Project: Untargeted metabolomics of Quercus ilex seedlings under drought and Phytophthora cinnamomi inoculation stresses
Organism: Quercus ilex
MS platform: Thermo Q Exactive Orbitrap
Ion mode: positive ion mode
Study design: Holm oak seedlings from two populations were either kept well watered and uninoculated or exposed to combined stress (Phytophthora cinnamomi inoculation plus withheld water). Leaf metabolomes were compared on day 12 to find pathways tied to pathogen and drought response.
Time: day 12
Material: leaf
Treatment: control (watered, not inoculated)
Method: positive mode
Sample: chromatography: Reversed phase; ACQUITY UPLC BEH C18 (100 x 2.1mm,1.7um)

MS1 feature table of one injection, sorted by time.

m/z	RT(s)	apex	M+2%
345.2993	467	2.6e6	-
309.2782	467	2.4e6	-
281.2082	467	2.0e6	-
441.2450	467	1.9e6	-
147.1165	467	1.6e6	-
485.2053	467	1.4e6	-
363.3097	468	6.7e6	-
291.2677	468	4.3e6	-
545.3285	468	4.3e6	-
543.2191	468	2.5e6	-
341.1740	468	2.2e6	-
325.2731	468	1.9e6	-
281.1505	468	1.1e6	-
538.2652	468	1.1e6	-
541.2973	468	1.1e6	-
283.0807	469	2.6e6	-
505.2033	469	2.5e6	-
453.2098	469	1.5e6	-
121.0281	469	1.5e6	-
268.1878	470	1.6e6	-
245.1507	470	1.2e6	-
231.1350	471	3.9e6	-
227.1037	471	2.0e6	-
251.1249	471	1.8e6	-
579.2189	472	5.6e6	-
539.2265	472	2.5e6	-
249.1456	472	2.0e6	-
657.2617	472	1.1e6	-
337.1169	472	1.1e6	-
529.3336	473	4.9e6	-
235.1663	473	2.8e6	-
227.1637	473	1.9e6	-
195.1740	473	1.8e6	-
226.1797	474	1.0e7	-
351.2135	474	3.2e6	-
455.2242	474	1.9e6	-
229.1794	475	5.0e6	-
251.1612	475	4.9e6	-
580.3161	475	1.9e6	-
527.2453	475	1.1e6	-
381.0573	476	9.3e6	-
293.2105	476	1.6e6	-
315.1925	476	2.7e6	-
543.2767	476	1.1e6	-
228.1955	477	9.9e6	-
250.1773	477	5.6e6	-
453.3354	478	1.0e7	-
275.1612	478	5.0e6	-
668.4355	478	1.4e6	-
165.1270	478	1.4e6	-
579.3129	479	7.5e6	-
225.1482	479	1.2e6	-
277.1770	480	9.4e6	-
255.1950	480	3.2e6	-
577.2974	480	1.4e6	-
221.1896	481	6.8e6	-
539.2818	481	4.0e6	-
175.1478	481	1.4e6	-
451.1718	483	1.3e6	-
543.2765	483	1.3e6	-
279.1926	484	5.5e6	-
453.3353	484	4.3e6	-
819.4487	484	3.3e6	13
201.1634	484	2.3e6	-
553.2608	484	1.7e6	-
239.1248	484	1.5e6	-
489.3566	484	1.2e6	-
255.1950	485	5.5e6	-
697.3030	485	2.8e6	-
237.1844	485	2.7e6	-
783.1906	485	2.6e6	-
421.2188	485	2.4e6	-
805.1725	485	2.2e6	-
272.2215	485	1.4e6	-
239.2000	485	1.4e6	-
501.2085	485	9.5e6	6
531.3494	485	5.7e6	-
147.0437	485	2.4e6	-
105.0332	485	1.1e6	-
277.1192	486	2.4e6	-
345.1537	486	2.2e6	-
532.3107	486	1.7e6	-
439.2294	486	1.6e6	-
367.1509	486	1.5e6	-
327.1584	486	1.5e6	-
139.0543	486	1.4e6	-
515.2841	486	1.4e6	-
307.2626	486	1.3e6	-
409.1613	488	1.9e6	-
509.3440	488	1.7e6	-
689.3860	488	1.2e6	-
385.2917	489	2.5e6	-
259.1664	490	1.7e6	-
525.3024	490	1.6e6	-
263.0557	490	5.2e6	-
355.2448	490	2.8e6	-
333.2629	490	2.1e6	-
237.1845	491	1.9e6	-
671.3752	492	5.5e6	-
451.3198	492	4.3e6	-
223.0632	492	2.8e6	-
353.2292	492	2.7e6	-
509.3675	492	2.2e6	-
521.2711	492	1.8e6	-
527.2453	492	1.3e6	-
341.2657	492	1.2e6	-
489.3566	493	8.0e6	-
557.2922	493	6.2e6	6
205.1583	493	4.3e6	-
668.4356	493	4.2e6	-
529.3337	493	3.4e6	-
241.2157	493	2.5e6	-
471.3461	493	2.4e6	-
735.3612	493	1.2e6	-
261.1821	494	4.9e6	-
541.2974	494	2.5e6	-
325.2732	494	3.0e6	-
317.1354	494	2.7e6	-
573.2663	494	1.3e6	-
276.2681	495	1.4e6	-
237.1455	495	1.1e6	-
279.1925	496	3.9e6	-
395.1820	496	1.3e6	-
205.1947	497	1.5e6	-
425.2502	498	3.1e6	-
379.1719	498	2.6e6	-
259.0936	498	1.7e6	-
395.2760	498	1.4e6	-
163.0386	498	1.1e6	-
261.1820	499	5.2e6	-
251.1612	499	1.7e6	-
203.1791	499	9.6e6	-
531.3493	499	9.2e6	5
221.1895	499	2.9e6	-
493.3491	499	1.8e6	-
127.9791	499	1.5e6	-
274.1607	499	1.4e6	-
491.3568	499	1.3e6	-
509.3675	499	1.3e6	-
293.2833	499	1.2e6	-
233.1507	499	1.1e6	-
423.2345	500	4.0e6	-
259.1664	500	2.6e6	-
501.2295	500	2.1e6	-
277.0714	500	1.1e6	-
501.2085	501	1.7e6	-
555.2766	502	4.2e6	-
491.3333	502	1.3e6	-
255.1560	503	1.4e6	-
277.1769	503	1.2e6	-
282.2035	503	1.2e6	-
367.2812	503	1.0e7	-
309.2031	505	1.1e6	-
125.9860	506	8.6e6	-
249.1456	506	3.6e6	-
273.1530	506	2.5e6	-
291.2677	506	2.5e6	-
309.2782	506	2.3e6	-
489.3411	506	1.4e6	-
273.2571	506	1.2e6	-
462.2452	506	1.1e6	-
537.2659	507	4.2e6	-
227.1637	507	1.1e6	-
341.2657	508	2.3e6	-
249.1092	508	1.6e6	-
847.1829	508	6.2e6	15
825.2011	508	4.7e6	-
317.1718	509	1.7e6	-
279.0987	509	1.4e6	-
432.0774	509	1.4e6	-
415.2106	510	3.0e6	-
149.0958	510	1.1e6	-
521.2712	511	4.1e6	-
533.2347	511	1.5e6	-
625.3184	512	3.1e6	-
123.1165	512	2.4e6	-
673.3912	512	2.1e6	-
181.1219	512	1.8e6	-
253.0742	512	1.6e6	-
321.1453	512	1.4e6	-
203.1039	512	1.0e6	-
425.2501	513	4.1e6	-
105.0333	513	2.7e6	-
167.0700	513	1.6e6	-
293.2834	513	2.9e6	-
347.3149	513	1.8e6	-
311.2939	513	1.3e6	-
329.3044	513	1.2e6	-
160.0052	514	1.0e6	-
259.1664	515	1.9e6	-
275.1613	516	1.6e6	-
523.2871	516	1.3e6	-
274.2736	516	1.2e6	-
253.1794	516	1.0e6	-
497.2139	517	1.1e6	-
205.1947	517	2.9e6	-
527.3181	517	2.7e6	-
286.1245	517	2.6e6	-
253.1405	517	2.4e6	-
535.2505	517	1.6e6	-
